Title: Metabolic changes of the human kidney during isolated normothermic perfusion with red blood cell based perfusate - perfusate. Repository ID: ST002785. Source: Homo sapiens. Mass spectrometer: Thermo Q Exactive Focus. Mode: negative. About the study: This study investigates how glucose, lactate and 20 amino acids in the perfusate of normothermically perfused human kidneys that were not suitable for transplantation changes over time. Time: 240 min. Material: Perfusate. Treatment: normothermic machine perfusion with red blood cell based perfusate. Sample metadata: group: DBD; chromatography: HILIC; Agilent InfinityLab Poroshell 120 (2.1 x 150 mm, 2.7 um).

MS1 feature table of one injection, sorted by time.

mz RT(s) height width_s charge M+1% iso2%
119.069 1122 5.4e4 8 - - -
430.836 1122 8.6e4 49 - - -
76.970 1122 8.5e4 5 - - -
167.987 1122 6.1e4 124 - - -
122.025 1122 3.0e4 6 - - -
254.931 1122 6.4e4 48 - - -
162.982 1123 8.5e4 615 - - -
309.173 1124 3.0e4 36 - - -
332.084 1125 1.7e5 440 - - -
324.937 1125 6.4e4 59 - - -
294.890 1125 1.3e5 56 - - -
253.933 1125 9.4e4 55 - - -
76.970 1125 9.3e4 1 - - -
368.944 1125 6.8e4 41 - - -
384.904 1125 3.4e4 8 - - -
314.897 1125 3.2e4 34 - - -
168.980 1126 1.5e5 369 - - -
353.859 1126 7.7e4 50 - - -
79.956 1126 2.9e4 8 - - -
130.060 1126 3.1e4 14 - - -
96.970 1127 2.5e5 255 - - -
125.900 1127 3.1e4 7 - - -
428.911 1128 3.5e4 37 - - -
120.035 1128 1.6e5 438 - - -
175.019 1128 6.7e4 11 - - -
122.024 1128 3.1e4 8 - - -
76.970 1129 9.2e4 6 - - -
125.900 1130 3.4e4 12 - - -
185.118 1130 3.0e4 62 - - -
372.867 1130 4.3e4 39 - - -
467.047 1130 3.7e4 32 - - -
167.983 1131 2.2e5 355 - - -
140.986 1131 1.1e5 66 - - -
424.077 1131 4.5e4 90 - - -
114.936 1131 3.8e4 135 - - -
390.878 1131 5.4e4 42 - - -
408.888 1132 9.5e4 43 - - -
329.030 1132 3.3e4 18 - - -
174.899 1132 4.0e4 18 - - -
184.994 1133 1.1e5 375 - - -
